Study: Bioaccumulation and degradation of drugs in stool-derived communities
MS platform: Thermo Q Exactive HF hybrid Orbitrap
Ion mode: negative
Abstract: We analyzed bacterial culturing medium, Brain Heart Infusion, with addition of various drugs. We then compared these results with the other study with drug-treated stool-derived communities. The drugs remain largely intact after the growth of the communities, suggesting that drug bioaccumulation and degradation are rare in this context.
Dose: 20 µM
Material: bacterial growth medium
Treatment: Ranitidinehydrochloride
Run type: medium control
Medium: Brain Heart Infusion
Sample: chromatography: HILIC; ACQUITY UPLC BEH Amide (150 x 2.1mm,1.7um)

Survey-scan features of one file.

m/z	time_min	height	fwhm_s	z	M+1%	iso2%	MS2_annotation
112.985	1.02	1.2e7	3	-	-	-
173.093	1.02	4.4e6	7	1	9	-	C7H13N2O3-
117.011	1.02	1.9e6	5	-	-	-
117.025	1.02	1.9e6	3	-	-	-
116.996	1.04	1.0e7	6	-	-	-
130.087	1.04	7.2e6	2	-	-	-
122.024	1.04	6.0e6	3	1	7	-
275.104	1.04	3.8e6	5	-	-	-	C14H15N2O4-
238.021	1.06	1.7e6	15	-	-	-	C7H12NO4S2-
133.050	1.06	2.4e6	5	1	7	-
451.184	1.08	4.2e6	4	1	23	-
225.088	1.08	7.4e7	5	1	10	1	C10H13N2O4-
328.188	1.08	3.2e6	11	1	16	-	C15H26N3O5-
485.172	1.08	2.4e6	4	1	23	-
90.027	1.08	1.6e6	5	-	-	-
244.076	1.09	1.7e6	7	1	8	-
259.076	1.11	1.2e7	5	1	13	5	C10H15N2O4S-
453.200	1.11	2.2e6	4	1	26	-
227.104	1.12	3.2e7	6	1	11	1	C10H15N2O4-
91.003	1.13	3.4e6	3	-	-	-
212.056	1.14	2.1e6	5	1	11	-	C9H10NO5-
188.056	1.15	2.0e6	10	-	-	-	C7H10NO5-
103.003	1.18	1.7e6	7	-	-	-
291.099	1.19	2.6e6	6	1	20	-
89.024	1.20	1.8e7	7	-	-	-
274.120	1.25	3.8e6	9	1	16	-
207.077	1.25	2.7e6	6	1	10	-
102.055	1.26	1.8e6	2	1	5	-
164.071	1.27	3.0e6	9	-	-	-	C9H11NO2 [M-H]-
145.061	1.27	2.3e6	4	1	7	-
112.985	1.28	9.8e6	10	-	-	-
204.087	1.28	2.1e6	8	1	11	-	C8H14NO5-
222.077	1.29	2.0e6	7	1	11	-
130.050	1.30	2.6e7	6	1	5	1
88.040	1.30	3.7e6	6	1	3	-
340.188	1.30	2.2e6	18	-	-	-	C16H26N3O5-
422.112	1.30	1.6e6	10	-	-	-
133.050	1.30	2.1e7	3	-	-	-
78.918	1.30	2.9e6	10	-	-	-
420.114	1.32	1.7e6	10	1	17	-
80.916	1.32	3.6e6	10	-	-	-
258.098	1.33	2.3e6	11	-	-	-	C11H16NO6-
133.050	1.35	4.5e7	2	-	-	-
112.985	1.35	1.0e7	5	-	-	-
295.094	1.35	3.0e6	8	-	-	-
253.093	1.36	1.5e6	9	1	12	-
133.050	1.37	5.6e7	2	1	7	1
261.088	1.37	6.4e6	8	-	-	-
249.088	1.37	2.7e6	9	1	15	-	C12H13N2O4-
116.071	1.38	4.6e6	5	1	6	-
159.077	1.38	2.0e6	6	1	8	-
188.092	1.38	2.0e6	17	1	11	-	C8H14NO4-
225.088	1.39	3.0e7	6	1	11	1	C10H13N2O4-
161.045	1.41	2.5e6	7	1	9	-	C6H9O5-
130.050	1.42	2.6e6	3	-	-	-
116.071	1.42	2.6e6	5	-	-	-
156.066	1.44	2.7e7	8	1	8	-
210.088	1.44	6.7e6	8	-	-	-	C9H12N3O3-
256.094	1.44	1.8e6	8	-	-	-
184.061	1.46	1.9e6	8	1	8	-	C8H10NO4-
112.985	1.47	1.1e7	3	-	-	-
216.087	1.47	1.6e6	5	1	10	-
197.056	1.48	2.6e6	5	1	10	-	C8H9N2O4-
212.056	1.49	4.3e6	5	1	10	-	C9H10NO5-
228.055	1.50	2.9e6	7	-	-	-
168.033	1.52	2.1e6	8	-	-	-	C4H10NO4S-
119.034	1.54	5.9e6	1	-	-	-
228.033	1.56	1.5e6	7	-	-	-
87.008	1.56	6.3e6	11	1	4	-
112.985	1.57	1.4e7	2	-	-	-
134.046	1.57	7.9e6	1	-	-	-	Adenine, C5H5N5 [M-H]-
119.034	1.59	4.2e7	5	1	5	1
194.996	1.59	7.2e6	5	1	5	5	C5H7O6S-
326.172	1.59	4.9e6	5	1	14	2	C15H24N3O5-
151.006	1.60	1.6e6	5	-	-	-
361.162	1.61	3.3e6	4	1	18	-
568.299	1.61	2.3e6	4	1	30	8
375.177	1.62	2.0e6	10	-	-	-
241.119	1.62	7.6e7	6	1	12	1	C11H17N2O4-
112.985	1.62	1.5e7	9	-	-	-
87.008	1.62	5.3e6	4	-	-	-
355.112	1.62	4.0e6	7	1	15	-	C13H18F3N2O6-
304.115	1.62	2.1e6	6	1	15	-
134.046	1.63	1.0e8	5	1	5	-	Adenine, C5H5N5 [M-H]-
483.246	1.63	1.8e7	4	1	24	4
248.040	1.63	4.3e6	5	1	8	-
216.051	1.63	2.0e6	5	1	11	-	C8H10NO6-
135.044	1.64	1.9e6	4	1	6	-
116.034	1.65	2.3e6	3	-	-	-
363.105	1.66	3.9e6	4	1	14	-
245.060	1.66	3.7e6	4	1	7	-
91.003	1.66	2.9e6	4	-	-	-
184.072	1.66	2.0e6	4	-	-	-
485.189	1.67	1.5e7	4	1	22	4
331.079	1.67	2.7e6	4	1	13	-
489.130	1.67	1.9e6	3	1	21	-
243.062	1.69	8.6e7	4	1	10	1
289.068	1.69	6.0e7	4	1	11	2
357.055	1.69	1.5e7	4	1	12	2
279.039	1.69	8.6e6	4	1	11	31
